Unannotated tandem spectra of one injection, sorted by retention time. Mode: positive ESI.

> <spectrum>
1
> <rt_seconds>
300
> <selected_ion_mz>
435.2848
# Mass | RA
111.0787 | 14
119.0595 | 13
121.0403 | 9
139.0514 | 32
140.0545 | 11
141.0514 | 6
157.0845 | 9
163.1106 | 8
174.9677 | 10
199.0893 | 10
231.0615 | 13
234.8177 | 6
237.1662 | 14
253.1508 | 11
259.1226 | 11
270.0028 | 11
280.1310 | 8
281.2435 | 8
313.7544 | 7
320.8793 | 12
330.1833 | 5
348.0394 | 4
349.1789 | 12
358.8853 | 5
375.9904 | 9
391.3080 | 12
399.3119 | 12
400.2738 | 11
403.1067 | 13
407.9949 | 8
410.2788 | 9
417.2137 | 10
417.2727 | 25
417.3274 | 8
418.2742 | 11
435.2852 | 100

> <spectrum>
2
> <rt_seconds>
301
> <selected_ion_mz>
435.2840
# Mass | RA
109.0680 | 23
148.1143 | 27
150.1414 | 22
179.1071 | 30
191.0652 | 19
202.1103 | 25
221.1494 | 29
223.0930 | 22
227.1196 | 19
262.1360 | 24
277.1806 | 25
288.9263 | 23
291.1438 | 21
309.1791 | 12
333.1771 | 24
356.9443 | 15
359.0055 | 21
363.1798 | 13
363.2291 | 29
375.3003 | 22
378.2253 | 21
412.6940 | 3
418.1681 | 27
433.1793 | 27
433.2188 | 27
433.2551 | 29
433.2869 | 28
435.2818 | 100

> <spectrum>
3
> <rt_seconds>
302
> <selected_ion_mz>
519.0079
# Mass | RA
125.0926 | 67
137.0567 | 100
175.9920 | 38
208.0918 | 49
220.9366 | 34
238.7760 | 26
250.9224 | 34
255.1726 | 46
263.0831 | 43
279.1534 | 35
311.1608 | 43
312.9553 | 33
323.1907 | 65
343.7613 | 49
377.1975 | 40
405.1004 | 54
417.2702 | 40
418.2494 | 31
427.3321 | 51
434.1273 | 27
438.9662 | 37
465.3027 | 49
470.2084 | 30
476.8488 | 35
481.3524 | 35
485.3515 | 86
498.3531 | 37
499.8231 | 32
499.9742 | 46
502.1324 | 42
507.5103 | 40
510.0034 | 61
516.4706 | 45
517.0446 | 42
517.2222 | 58
517.2789 | 59

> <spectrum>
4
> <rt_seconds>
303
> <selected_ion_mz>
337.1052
# Mass | RA
99.9869 | 29
123.0818 | 35
159.0788 | 33
217.1235 | 37
237.9380 | 23
239.1293 | 42
244.1322 | 25
295.2490 | 28
318.9340 | 27
331.2168 | 10
335.1103 | 14
335.1794 | 31
337.1007 | 100

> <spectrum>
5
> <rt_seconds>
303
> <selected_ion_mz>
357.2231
# Mass | RA
80.9478 | 18
191.0788 | 21
196.1018 | 24
208.1061 | 23
209.1283 | 23
213.1057 | 23
221.0015 | 45
221.9038 | 6
227.1255 | 16
235.1313 | 20
242.1205 | 15
254.2453 | 43
259.0902 | 35
265.1313 | 28
291.1132 | 17
300.9121 | 27
315.1359 | 30
322.2764 | 25
325.2023 | 11
334.9283 | 15
338.2363 | 22
339.2645 | 32
342.2479 | 16
355.2148 | 29
355.2486 | 23
357.2246 | 100

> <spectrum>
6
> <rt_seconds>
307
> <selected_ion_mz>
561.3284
# Mass | RA
91.9990 | 52
97.1038 | 56
121.9005 | 38
171.0975 | 39
176.1503 | 43
179.1019 | 54
185.0893 | 61
215.1130 | 55
220.9397 | 44
227.1257 | 46
253.9547 | 48
273.2200 | 44
279.2299 | 38
301.1711 | 39
301.2435 | 46
324.2318 | 45
329.0606 | 45
349.0636 | 40
355.1028 | 100
367.2298 | 48
372.2987 | 59
385.2276 | 67
402.2368 | 45
421.1535 | 39
455.2420 | 57
479.2614 | 40
511.2929 | 71
523.2563 | 46
524.9539 | 52
535.9792 | 63
541.3082 | 52
544.3156 | 47
553.3071 | 50
559.2430 | 46
559.2764 | 48
559.3299 | 48

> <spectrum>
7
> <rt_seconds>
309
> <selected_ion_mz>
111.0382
# Mass | RA
82.0264 | 77
88.0234 | 100
100.0307 | 58

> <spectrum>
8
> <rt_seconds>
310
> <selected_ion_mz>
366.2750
# Mass | RA
110.0709 | 43
110.0877 | 46
119.0811 | 33
123.1216 | 48
140.0519 | 34
149.9491 | 5
156.0694 | 43
157.0743 | 33
174.1560 | 48
192.1411 | 31
240.9373 | 18
258.2335 | 50
274.1868 | 38
281.0565 | 26
284.1177 | 67
321.2816 | 55
333.0175 | 22
340.0890 | 43
347.2162 | 50
364.1731 | 38
364.2110 | 38
366.2755 | 100

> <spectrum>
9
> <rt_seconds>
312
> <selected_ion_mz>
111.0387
# Mass | RA
79.0190 | 64
87.0057 | 45
88.0233 | 45
95.9728 | 45
97.0290 | 66
99.0127 | 100
105.0162 | 51
111.0387 | 51

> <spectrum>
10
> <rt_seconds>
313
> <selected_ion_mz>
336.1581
# Mass | RA
121.1005 | 100
191.1448 | 69
200.8573 | 89
201.1617 | 66
225.1852 | 85
231.1276 | 63
249.1431 | 87
257.2471 | 81
275.0564 | 47
290.0152 | 55
317.0975 | 73
317.2072 | 98
319.1221 | 73
336.1583 | 84

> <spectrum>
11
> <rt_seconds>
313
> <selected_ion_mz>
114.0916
# Mass | RA
102.0147 | 26
114.0903 | 100

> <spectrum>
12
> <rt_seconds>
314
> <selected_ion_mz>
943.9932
# Mass | RA
170.1003 | 23
174.0747 | 36
194.1109 | 31
215.0780 | 20
252.1552 | 33
267.2039 | 25
289.1764 | 16
323.0764 | 19
323.1872 | 19
339.1218 | 30
347.1125 | 16
563.3121 | 34
565.8392 | 25
576.7726 | 18
608.3410 | 21
614.3771 | 19
614.7467 | 26
624.8580 | 26
635.3773 | 23
659.4078 | 27
667.2414 | 19
707.2040 | 23
741.3840 | 19
744.8903 | 18
758.4726 | 17
775.9330 | 17
776.6199 | 18
801.6378 | 28
812.9118 | 29
841.1416 | 20
844.4023 | 17
926.5663 | 24
929.8127 | 20
940.4391 | 17
940.6525 | 17
943.9957 | 100

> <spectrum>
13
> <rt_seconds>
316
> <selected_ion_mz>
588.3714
# Mass | RA
109.0991 | 41
150.0708 | 39
163.1490 | 30
172.1078 | 41
191.1064 | 36
192.1053 | 30
209.0766 | 36
215.0459 | 24
215.1275 | 35
227.1278 | 100
245.1429 | 26
293.1759 | 36
293.2138 | 44
300.9191 | 30
308.9101 | 30
318.9164 | 26
345.2336 | 33
385.2243 | 30
410.8384 | 25
435.0764 | 30
456.1160 | 32
489.2090 | 44
507.2864 | 36
507.3625 | 35
521.0076 | 24
535.3257 | 26
537.3008 | 26
537.3469 | 33
550.3555 | 40
551.0786 | 34
553.3770 | 48
554.7809 | 32
570.3548 | 37
571.3350 | 36
585.2734 | 25
586.2405 | 33

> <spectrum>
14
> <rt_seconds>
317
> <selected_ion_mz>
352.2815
# Mass | RA
80.9460 | 35
85.0314 | 32
142.8323 | 3
188.8376 | 23
199.0722 | 11
202.0904 | 28
209.0794 | 29
213.1405 | 26
213.2624 | 3
218.0061 | 17
218.1559 | 20
232.8748 | 22
238.1496 | 7
241.2088 | 28
281.1298 | 18
296.0967 | 8
311.1677 | 5
316.2167 | 23
321.1888 | 35
323.9344 | 25
333.3004 | 25
335.1867 | 44
336.1810 | 23
352.2863 | 100

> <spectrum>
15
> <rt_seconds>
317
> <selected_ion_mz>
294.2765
# Mass | RA
100.1261 | 27
151.1087 | 47
158.9594 | 68
199.1564 | 41
252.9670 | 55
275.8582 | 58
276.0630 | 50
276.2678 | 47
277.1441 | 37
277.1673 | 38
294.2740 | 100

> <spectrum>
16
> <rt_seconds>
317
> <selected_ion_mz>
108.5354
# Mass | RA
87.0038 | 21
97.5125 | 26
98.5126 | 100

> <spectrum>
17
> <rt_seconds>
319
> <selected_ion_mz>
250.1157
# Mass | RA
81.0694 | 100
82.0750 | 50
84.0426 | 55
105.0285 | 46
170.0528 | 47
171.0585 | 50
173.0951 | 69
181.0519 | 44
190.9608 | 37
194.8429 | 52
210.9522 | 51
215.1399 | 51
250.1170 | 50

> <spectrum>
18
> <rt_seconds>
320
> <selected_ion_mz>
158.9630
# Mass | RA
97.9657 | 100
114.1035 | 47
131.9753 | 43
142.2200 | 19

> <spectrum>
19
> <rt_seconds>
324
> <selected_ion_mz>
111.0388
# Mass | RA
97.0743 | 6
98.5123 | 100
108.5267 | 34

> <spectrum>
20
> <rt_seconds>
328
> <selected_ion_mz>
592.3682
# Mass | RA
137.0590 | 23
152.0793 | 40
155.1097 | 30
193.1592 | 39
227.1075 | 32
227.1273 | 40
234.1233 | 33
245.1390 | 100
253.1378 | 35
262.1391 | 31
265.0924 | 23
281.1131 | 27
292.1792 | 40
295.0611 | 26
299.9680 | 29
345.2408 | 29
369.2134 | 60
371.1677 | 26
380.9635 | 26
383.2134 | 30
386.8568 | 24
388.2344 | 29
393.1698 | 35
415.2664 | 42
446.8441 | 23
465.2596 | 23
476.2454 | 23
503.7908 | 28
519.3207 | 32
539.3161 | 43
545.7943 | 37
557.3307 | 30
572.3740 | 27
578.3968 | 26
589.3007 | 26
592.3643 | 27

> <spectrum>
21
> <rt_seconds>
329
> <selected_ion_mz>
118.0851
# Mass | RA
99.0944 | 9
118.0860 | 100

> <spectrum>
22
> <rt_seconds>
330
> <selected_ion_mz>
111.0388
# Mass | RA
87.0042 | 40
88.0255 | 100
97.0251 | 53
98.9836 | 43
99.0133 | 48
100.0327 | 40
108.0200 | 61
109.0451 | 62

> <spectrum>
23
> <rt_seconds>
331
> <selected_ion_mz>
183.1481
# Mass | RA
95.0810 | 31
113.9627 | 68
143.9965 | 31
156.1351 | 42
159.9671 | 100
165.0871 | 39
177.9835 | 30

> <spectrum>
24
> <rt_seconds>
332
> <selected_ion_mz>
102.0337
# Mass | RA
79.0260 | 60
88.0234 | 100
97.0280 | 62

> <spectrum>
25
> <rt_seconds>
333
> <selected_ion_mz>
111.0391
# Mass | RA
87.0006 | 39
88.0216 | 100
97.0304 | 44
99.0123 | 38
99.0866 | 11
100.1302 | 8
111.0410 | 32

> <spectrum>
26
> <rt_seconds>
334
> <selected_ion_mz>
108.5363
# Mass | RA
90.9476 | 38
92.0505 | 39
98.5132 | 100

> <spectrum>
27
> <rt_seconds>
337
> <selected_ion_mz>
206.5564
# Mass | RA
105.0322 | 100
106.0333 | 27
143.0653 | 4
143.9966 | 38
147.0542 | 35
165.1140 | 46
165.9235 | 21
172.0271 | 28
179.0008 | 29
189.1384 | 49
195.0450 | 48
197.0162 | 45
203.9715 | 17
204.0601 | 36

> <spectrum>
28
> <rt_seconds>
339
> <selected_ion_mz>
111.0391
# Mass | RA
79.0153 | 100
92.0677 | 31
96.0098 | 46
99.0153 | 89

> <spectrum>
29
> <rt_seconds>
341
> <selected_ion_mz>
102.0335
# Mass | RA
79.0159 | 53
88.0242 | 100
100.0347 | 55

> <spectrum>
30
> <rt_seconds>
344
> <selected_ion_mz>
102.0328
# Mass | RA
79.0171 | 55
88.0208 | 100
97.0293 | 36

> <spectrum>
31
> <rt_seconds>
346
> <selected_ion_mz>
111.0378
# Mass | RA
74.9756 | 32
87.9991 | 100
88.0220 | 98
96.0069 | 55
96.0234 | 60
97.0273 | 88
98.0056 | 48
99.0116 | 73
100.9593 | 42
102.0348 | 65
109.0409 | 83
109.1053 | 12

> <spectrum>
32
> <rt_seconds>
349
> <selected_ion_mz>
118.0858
# Mass | RA
108.0386 | 38
118.0854 | 100

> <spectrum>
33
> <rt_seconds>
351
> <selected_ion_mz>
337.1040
# Mass | RA
130.0208 | 3
147.1121 | 28
176.0686 | 34
275.0996 | 18
289.1833 | 30
301.1711 | 13
319.2433 | 21
330.1615 | 23
337.1000 | 100

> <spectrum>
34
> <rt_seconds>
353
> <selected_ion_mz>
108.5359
# Mass | RA
87.0023 | 13
91.0955 | 8
98.5119 | 100
104.2395 | 54
106.5703 | 14

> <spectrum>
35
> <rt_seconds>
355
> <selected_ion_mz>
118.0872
# Mass | RA
107.3742 | 7
118.0838 | 100

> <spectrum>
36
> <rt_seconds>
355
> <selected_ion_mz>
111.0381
# Mass | RA
81.9850 | 16
87.0042 | 62
88.0203 | 89
96.0059 | 52
97.0587 | 14
99.0107 | 100
100.0326 | 56

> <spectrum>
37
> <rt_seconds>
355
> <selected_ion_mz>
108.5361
# Mass | RA
76.0952 | 100
90.9513 | 63
99.0390 | 23
99.8915 | 14
105.9985 | 46

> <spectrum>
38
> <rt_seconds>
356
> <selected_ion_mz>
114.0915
# Mass | RA
114.0930 | 100
114.3839 | 10

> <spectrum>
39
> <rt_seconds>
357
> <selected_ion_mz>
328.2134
# Mass | RA
99.1142 | 19
113.1287 | 7
123.1150 | 16
132.1055 | 13
149.0570 | 14
163.0805 | 25
169.2020 | 26
169.2199 | 21
207.1351 | 14
231.2297 | 100
232.2353 | 15
243.0309 | 26
248.2587 | 23
249.2531 | 39
253.1063 | 13
259.1992 | 15
286.2764 | 9
289.1629 | 14
291.1914 | 19
293.1963 | 15
311.1643 | 5

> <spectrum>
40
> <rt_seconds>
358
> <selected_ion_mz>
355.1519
# Mass | RA
142.9386 | 14
145.1007 | 8
167.1086 | 15
214.1111 | 16
267.1941 | 11
268.2187 | 14
316.1992 | 13
319.2217 | 14
331.1844 | 8
332.1945 | 4
333.1808 | 11
347.8648 | 14
353.1536 | 11
355.1504 | 100

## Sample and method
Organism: Homo sapiens
Mass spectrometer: maXis
This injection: material: skin swab, Foot; time: week 8.5; method: C18 positive ESI, maXis Q-TOF; clinical group: healthy; treatment: personal products resumed
Data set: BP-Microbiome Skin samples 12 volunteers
